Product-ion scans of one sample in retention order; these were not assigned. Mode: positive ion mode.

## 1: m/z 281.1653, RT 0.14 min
(121.025, 4),
(122.028, 4),
(123.029, 3),
(149.018, 53),
(150.021, 82),
(151.023, 100),
(205.079, 3),
(206.083, 7),
(207.085, 19)

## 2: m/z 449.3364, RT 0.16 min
(59.062, 36),
(128.953, 3),
(171.147, 5),
(238.957, 2),
(282.952, 2),
(283.939, 3),
(300.883, 2),
(301.127, 3),
(343.890, 3),
(344.878, 2),
(344.937, 2),
(386.891, 3),
(387.002, 2),
(387.862, 2),
(388.931, 2),
(389.048, 2),
(389.237, 2),
(389.341, 3),
(404.964, 2),
(405.903, 3),
(432.319, 3),
(449.337, 100)

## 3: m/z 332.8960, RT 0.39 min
(136.940, 100),
(234.917, 61),
(332.895, 27)

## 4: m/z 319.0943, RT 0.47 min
(94.930, 3),
(112.897, 1),
(122.921, 1),
(136.939, 16),
(138.938, 22),
(160.899, 1),
(176.874, 1),
(176.935, 1),
(218.942, 6),
(220.900, 2),
(220.941, 10),
(220.972, 1),
(221.030, 1),
(234.919, 2),
(236.914, 7),
(237.040, 1),
(237.093, 1),
(274.912, 6),
(301.214, 1),
(319.098, 100)

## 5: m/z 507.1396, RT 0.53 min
(409.160, 4),
(425.137, 100),
(507.140, 11)

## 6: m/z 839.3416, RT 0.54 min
(425.137, 49),
(453.167, 100),
(839.342, 13)

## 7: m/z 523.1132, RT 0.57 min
(425.136, 100),
(441.132, 2),
(455.168, 3),
(523.109, 10)

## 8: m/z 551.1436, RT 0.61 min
(453.168, 100),
(551.142, 12)

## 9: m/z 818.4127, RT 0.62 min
(119.085, 9),
(267.125, 2),
(281.138, 4),
(387.179, 29),
(404.206, 17),
(415.212, 100),
(432.238, 58),
(818.407, 39)

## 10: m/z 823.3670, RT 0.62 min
(409.159, 29),
(437.194, 100),
(453.168, 9),
(823.369, 48)

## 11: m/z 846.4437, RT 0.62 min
(119.085, 16),
(135.080, 6),
(281.138, 15),
(295.118, 4),
(397.202, 5),
(415.211, 100),
(432.237, 65),
(846.441, 25)

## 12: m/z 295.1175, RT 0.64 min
(97.035, 3),
(105.069, 11),
(119.083, 5),
(133.064, 100),
(133.103, 4),
(136.937, 5),
(137.098, 4),
(145.047, 3),
(149.022, 8),
(151.075, 10),
(157.050, 4),
(179.114, 5),
(204.115, 6),
(231.210, 5),
(247.091, 6),
(249.212, 5),
(253.088, 4),
(259.207, 4),
(277.099, 4),
(277.128, 6),
(277.219, 43),
(278.188, 10)

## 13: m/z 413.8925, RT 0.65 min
(83.051, 12),
(88.117, 26),
(119.084, 87),
(133.065, 16),
(135.084, 21),
(155.102, 11),
(177.092, 6),
(251.001, 7),
(263.131, 72),
(285.136, 8),
(332.180, 17),
(341.215, 8),
(397.064, 55),
(397.193, 100),
(397.293, 82)

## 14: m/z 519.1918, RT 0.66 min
(437.194, 100),
(453.162, 4),
(459.175, 4),
(519.198, 17)

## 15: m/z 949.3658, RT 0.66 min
(437.194, 3),
(453.167, 100),
(475.150, 6),
(535.167, 43),
(867.381, 3),
(889.355, 18),
(949.379, 36)

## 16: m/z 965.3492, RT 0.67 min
(453.167, 100),
(491.131, 6),
(551.142, 29),
(867.380, 9),
(905.310, 3),
(905.344, 8),
(965.347, 35)

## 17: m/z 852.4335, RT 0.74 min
(437.193, 100),
(438.198, 98)

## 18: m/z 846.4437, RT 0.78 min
(119.086, 9),
(135.080, 3),
(281.138, 8),
(415.212, 100),
(432.238, 28),
(846.444, 16)

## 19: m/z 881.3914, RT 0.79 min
(453.164, 25),
(467.183, 100),
(881.383, 27)

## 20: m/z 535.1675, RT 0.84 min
(437.194, 11),
(453.169, 100),
(475.151, 19),
(535.171, 34)

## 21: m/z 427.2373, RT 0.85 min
(59.063, 19),
(89.062, 1),
(119.086, 1),
(133.058, 1),
(133.092, 1),
(373.318, 1),
(391.271, 1),
(391.316, 2),
(391.337, 2),
(410.293, 1),
(410.326, 2),
(427.237, 100)

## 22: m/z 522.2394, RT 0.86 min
(260.992, 4),
(337.025, 9),
(385.165, 4),
(393.087, 36),
(449.150, 100),
(466.174, 2),
(505.218, 14),
(522.242, 25)

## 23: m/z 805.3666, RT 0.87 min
(391.179, 13),
(437.194, 100),
(805.370, 46)

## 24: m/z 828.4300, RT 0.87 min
(119.085, 9),
(263.127, 13),
(397.200, 75),
(413.214, 2),
(414.228, 100),
(415.212, 29),
(432.237, 21),
(437.188, 5),
(438.200, 5),
(828.438, 50)

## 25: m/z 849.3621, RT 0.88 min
(415.208, 3),
(416.217, 7),
(417.216, 5),
(418.224, 2),
(434.241, 2),
(435.160, 100),
(437.192, 22),
(453.171, 16),
(849.370, 29)

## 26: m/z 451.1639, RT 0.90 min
(119.085, 3),
(120.087, 1),
(135.078, 1),
(147.019, 1),
(165.030, 3),
(175.016, 5),
(227.050, 1),
(231.079, 2),
(275.068, 3),
(313.122, 1),
(321.029, 2),
(331.131, 20),
(339.038, 2),
(377.092, 8),
(387.194, 7),
(387.332, 1),
(395.104, 23),
(433.156, 9),
(433.318, 1),
(434.167, 2),
(434.186, 7),
(451.163, 100)

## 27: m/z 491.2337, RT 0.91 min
(59.062, 16),
(119.087, 2),
(315.236, 1),
(327.222, 1),
(377.278, 1),
(385.341, 2),
(393.078, 2),
(403.354, 1),
(409.178, 2),
(413.344, 2),
(414.198, 2),
(427.360, 3),
(431.228, 1),
(431.263, 1),
(432.218, 1),
(437.343, 5),
(455.351, 8),
(473.359, 5),
(473.376, 2),
(474.384, 1),
(489.686, 1),
(491.233, 100)

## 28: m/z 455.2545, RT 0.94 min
(59.062, 27),
(455.254, 100)

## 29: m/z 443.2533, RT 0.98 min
(59.063, 26),
(119.086, 2),
(121.005, 1),
(147.115, 2),
(301.148, 2),
(323.187, 1),
(360.956, 1),
(362.320, 2),
(371.325, 1),
(372.319, 1),
(389.340, 12),
(390.344, 2),
(407.341, 2),
(407.360, 4),
(425.324, 1),
(425.344, 1),
(425.357, 1),
(425.370, 3),
(426.231, 1),
(426.359, 2),
(443.253, 100)

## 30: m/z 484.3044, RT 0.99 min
(88.113, 33),
(133.086, 3),
(265.221, 2),
(279.236, 2),
(291.232, 3),
(305.245, 2),
(317.244, 2),
(327.204, 9),
(333.278, 3),
(343.260, 2),
(371.333, 2),
(385.345, 4),
(387.330, 3),
(389.345, 10),
(395.333, 4),
(403.356, 47),
(413.342, 35),
(421.365, 6),
(431.354, 71),
(449.363, 54),
(467.374, 80),
(484.307, 100)

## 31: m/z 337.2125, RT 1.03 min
(58.888, 1),
(59.063, 43),
(119.087, 2),
(133.065, 7),
(157.103, 2),
(159.112, 2),
(159.122, 2),
(187.110, 2),
(216.955, 2),
(254.063, 1),
(277.159, 1),
(279.092, 2),
(319.222, 1),
(337.211, 100)

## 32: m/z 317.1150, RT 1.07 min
(57.073, 1),
(69.071, 1),
(83.088, 1),
(96.091, 1),
(97.102, 1),
(98.975, 1),
(109.101, 1),
(141.127, 1),
(156.148, 1),
(163.146, 1),
(166.131, 1),
(179.143, 1),
(236.246, 1),
(246.230, 4),
(254.261, 1),
(256.963, 5),
(264.238, 5),
(281.241, 1),
(282.251, 31),
(299.262, 1),
(300.261, 20),
(317.116, 100)

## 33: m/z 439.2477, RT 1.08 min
(59.062, 3),
(91.053, 3),
(111.042, 9),
(113.063, 4),
(119.085, 100),
(133.064, 14),
(171.100, 5),
(173.120, 7),
(177.089, 9),
(259.242, 3),
(261.114, 60),
(305.191, 4),
(338.209, 5),
(379.191, 4),
(385.305, 6),
(385.338, 6),
(386.311, 14),
(393.353, 11),
(403.356, 18),
(404.331, 7),
(421.327, 8),
(439.254, 63)

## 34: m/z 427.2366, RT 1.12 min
(59.063, 19),
(73.028, 1),
(88.113, 2),
(88.123, 1),
(89.116, 1),
(91.051, 1),
(119.083, 2),
(119.092, 1),
(133.067, 4),
(153.125, 1),
(183.140, 1),
(188.119, 1),
(293.134, 1),
(324.325, 1),
(329.112, 2),
(344.980, 1),
(349.182, 1),
(373.311, 1),
(391.325, 4),
(392.311, 1),
(395.185, 4),
(427.239, 100)

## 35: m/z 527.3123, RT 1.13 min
(59.064, 6),
(71.061, 6),
(129.102, 3),
(229.153, 1),
(249.186, 7),
(250.183, 2),
(267.205, 3),
(301.128, 4),
(366.141, 3),
(385.296, 4),
(386.273, 28),
(457.287, 4),
(467.207, 13),
(469.303, 4),
(471.130, 9),
(474.371, 11),
(491.385, 2),
(492.370, 5),
(492.385, 3),
(510.255, 3),
(510.387, 15),
(527.307, 100)

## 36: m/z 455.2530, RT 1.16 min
(59.062, 43),
(119.086, 2),
(133.066, 1),
(331.325, 1),
(391.352, 2),
(395.149, 2),
(395.244, 1),
(395.356, 2),
(401.356, 3),
(419.350, 3),
(437.336, 2),
(437.363, 1),
(455.254, 100)

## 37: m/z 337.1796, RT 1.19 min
(59.062, 100),
(119.085, 3),
(133.064, 8),
(159.125, 4),
(187.114, 5),
(279.092, 7)

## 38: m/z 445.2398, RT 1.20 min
(59.062, 14),
(121.066, 1),
(275.245, 2),
(301.132, 2),
(316.178, 2),
(327.207, 2),
(341.020, 1),
(392.329, 2),
(409.292, 1),
(410.331, 2),
(428.234, 2),
(428.296, 8),
(428.389, 2),
(445.242, 100)

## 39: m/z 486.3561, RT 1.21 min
(72.063, 2),
(88.112, 24),
(133.066, 2),
(263.227, 2),
(291.238, 2),
(303.236, 2),
(319.265, 2),
(333.279, 2),
(391.357, 9),
(397.346, 3),
(399.246, 5),
(399.264, 2),
(405.369, 14),
(415.360, 22),
(433.365, 37),
(450.366, 2),
(451.322, 3),
(451.375, 27),
(469.258, 4),
(469.342, 6),
(469.386, 17),
(486.355, 100)

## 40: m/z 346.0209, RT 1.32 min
(98.985, 8),
(115.120, 4),
(152.986, 4),
(172.987, 4),
(174.987, 8),
(176.992, 7),
(214.048, 8),
(240.033, 3),
(242.012, 3),
(252.990, 4),
(279.231, 4),
(284.017, 12),
(285.990, 5),
(297.246, 7),
(300.026, 3),
(302.027, 11),
(311.254, 12),
(328.013, 7),
(329.005, 21),
(329.081, 6),
(329.276, 3),
(346.021, 100)

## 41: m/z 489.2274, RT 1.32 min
(59.063, 23),
(105.071, 1),
(119.083, 3),
(120.089, 2),
(135.080, 2),
(136.087, 1),
(281.146, 1),
(282.136, 1),
(337.199, 1),
(392.338, 1),
(415.220, 2),
(416.219, 6),
(418.383, 2),
(429.015, 1),
(436.394, 1),
(454.394, 1),
(471.282, 1),
(471.362, 1),
(472.279, 10),
(472.318, 1),
(472.427, 1),
(489.228, 100)

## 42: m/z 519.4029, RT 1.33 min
(88.113, 5),
(184.069, 7),
(199.042, 4),
(323.277, 5),
(361.301, 4),
(377.314, 3),
(382.310, 3),
(385.350, 4),
(403.359, 14),
(437.189, 6),
(437.341, 5),
(447.366, 5),
(451.170, 5),
(459.247, 3),
(459.268, 4),
(460.251, 21),
(465.376, 8),
(483.387, 10),
(501.396, 32),
(502.263, 6),
(502.328, 3),
(519.407, 100)

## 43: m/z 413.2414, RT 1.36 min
(59.062, 51),
(81.067, 4),
(119.085, 13),
(133.061, 40),
(159.113, 8),
(161.135, 8),
(173.137, 12),
(262.213, 7),
(301.132, 12),
(301.158, 12),
(342.285, 8),
(342.299, 4),
(360.285, 13),
(360.306, 27),
(378.315, 22),
(395.283, 26),
(396.326, 22),
(413.237, 100)

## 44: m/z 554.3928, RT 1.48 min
(184.073, 23),
(478.330, 5),
(496.341, 100),
(519.406, 2),
(554.393, 18)

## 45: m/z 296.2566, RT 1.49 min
(121.027, 4),
(149.023, 100),
(205.086, 17),
(279.160, 21),
(296.260, 3)

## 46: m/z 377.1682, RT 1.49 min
(131.082, 2),
(159.118, 15),
(160.994, 2),
(217.050, 2),
(256.966, 21),
(261.049, 4),
(277.181, 1),
(299.167, 2),
(309.191, 6),
(317.045, 6),
(317.182, 69),
(318.173, 2),
(318.184, 2),
(342.275, 5),
(377.171, 100)

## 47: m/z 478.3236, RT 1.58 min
(117.008, 2),
(165.033, 2),
(183.042, 4),
(184.048, 2),
(229.002, 9),
(230.002, 2),
(230.013, 2),
(321.033, 6),
(337.274, 4),
(377.090, 2),
(380.109, 3),
(405.110, 2),
(405.129, 5),
(419.253, 4),
(433.153, 4),
(435.170, 3),
(436.170, 17),
(443.356, 2),
(460.278, 2),
(461.184, 25),
(461.344, 2),
(478.328, 100)

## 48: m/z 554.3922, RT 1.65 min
(104.107, 3),
(184.073, 12),
(478.330, 8),
(496.340, 100),
(554.395, 15)

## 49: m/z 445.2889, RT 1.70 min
(59.061, 1),
(141.068, 1),
(185.116, 1),
(205.048, 1),
(215.141, 2),
(223.052, 5),
(241.057, 1),
(243.172, 1),
(271.200, 2),
(279.116, 2),
(287.199, 1),
(297.121, 1),
(333.066, 4),
(335.181, 3),
(385.282, 1),
(389.129, 11),
(427.323, 2),
(428.386, 4),
(445.293, 100)

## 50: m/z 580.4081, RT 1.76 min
(184.073, 10),
(301.140, 2),
(302.145, 3),
(504.346, 6),
(522.357, 100),
(580.408, 20)

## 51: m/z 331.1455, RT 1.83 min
(149.023, 4),
(205.103, 9),
(208.126, 3),
(219.119, 4),
(220.125, 82),
(223.149, 5),
(235.147, 100),
(236.161, 2),
(313.133, 10),
(314.145, 8),
(331.148, 12)

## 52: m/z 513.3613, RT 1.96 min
(184.072, 4),
(185.075, 2),
(186.076, 3),
(393.181, 2),
(457.151, 100),
(495.352, 4),
(496.407, 2),
(513.363, 61)

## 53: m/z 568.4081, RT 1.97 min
(104.107, 2),
(184.072, 11),
(492.346, 7),
(510.355, 100),
(568.408, 17)

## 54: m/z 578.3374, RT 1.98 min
(88.112, 19),
(133.105, 1),
(147.118, 2),
(161.134, 1),
(165.130, 2),
(211.130, 1),
(228.995, 1),
(279.158, 2),
(300.194, 1),
(393.072, 1),
(419.046, 1),
(435.172, 6),
(449.147, 4),
(457.217, 4),
(520.354, 4),
(542.451, 2),
(548.284, 2),
(548.320, 2),
(560.451, 3),
(560.476, 5),
(561.417, 2),
(578.335, 100)

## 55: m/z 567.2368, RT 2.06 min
(59.062, 12),
(319.180, 1),
(319.200, 1),
(421.342, 1),
(447.280, 1),
(496.446, 1),
(507.264, 1),
(507.340, 4),
(509.192, 1),
(509.378, 1),
(513.421, 1),
(514.419, 1),
(514.446, 1),
(525.228, 1),
(526.234, 4),
(526.265, 2),
(531.439, 2),
(532.444, 5),
(549.456, 4),
(550.451, 2),
(565.441, 1),
(567.241, 100)

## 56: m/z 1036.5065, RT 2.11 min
(119.085, 3),
(307.117, 2),
(397.199, 6),
(411.183, 4),
(531.275, 100),
(548.299, 53),
(1036.515, 54)

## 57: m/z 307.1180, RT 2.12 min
(69.035, 13),
(84.088, 2),
(105.067, 11),
(133.064, 24),
(149.130, 22),
(159.082, 6),
(209.152, 19),
(220.190, 16),
(243.104, 7),
(247.005, 3),
(272.156, 15),
(289.215, 8),
(307.118, 100)

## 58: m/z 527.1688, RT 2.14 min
(59.063, 1),
(133.083, 2),
(184.077, 3),
(185.078, 2),
(186.079, 1),
(216.152, 1),
(223.058, 2),
(224.052, 1),
(279.114, 2),
(327.203, 5),
(328.204, 5),
(453.113, 2),
(454.124, 10),
(457.153, 8),
(471.117, 10),
(510.190, 58),
(510.405, 7),
(527.170, 100)

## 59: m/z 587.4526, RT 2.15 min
(59.062, 21),
(263.236, 17),
(281.245, 16),
(282.239, 27),
(282.253, 16),
(298.253, 23),
(301.148, 18),
(318.269, 40),
(471.098, 29),
(488.452, 24),
(527.293, 37),
(530.262, 43),
(531.111, 43),
(531.144, 37),
(534.453, 24),
(534.468, 31),
(552.472, 100),
(569.387, 70),
(569.438, 25),
(570.470, 60),
(570.487, 29),
(570.496, 37)

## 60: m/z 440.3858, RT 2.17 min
(89.060, 5),
(133.085, 7),
(134.089, 4),
(135.090, 4),
(198.995, 3),
(239.148, 19),
(240.151, 27),
(241.153, 30),
(279.216, 37),
(338.262, 3),
(339.236, 13),
(339.270, 8),
(377.341, 8),
(380.173, 3),
(380.266, 5),
(380.295, 11),
(387.327, 11),
(399.295, 5),
(405.333, 12),
(405.367, 4),
(423.355, 54),
(440.382, 100)

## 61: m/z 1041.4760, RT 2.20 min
(510.353, 13),
(511.359, 10),
(553.257, 100),
(554.257, 3),
(555.261, 3),
(981.539, 3),
(1041.467, 60)

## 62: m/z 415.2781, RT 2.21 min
(119.086, 7),
(295.194, 100),
(313.206, 4),
(355.218, 24),
(415.284, 56)

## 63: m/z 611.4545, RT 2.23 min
(277.216, 2),
(279.231, 4),
(280.236, 6),
(295.194, 98),
(313.204, 4),
(355.221, 7),
(404.364, 3),
(524.368, 5),
(551.436, 100),
(553.254, 7),
(558.460, 8),
(558.480, 4),
(569.440, 2),
(576.470, 39),
(594.485, 31)

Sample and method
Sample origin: Homo sapiens
Run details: clinical group: Pre-diabetic; method: reversed-phase LC-MS QTOF positive mode; neuropathy: Neuropathy; material: plasma
Title: Metabolomics Workbench ST000744 - GNPS - Metabolomics of intensive weight management clinic (IWMC) weight loss
Tags: Metabolomics Workbench, ST000744, MS analysis
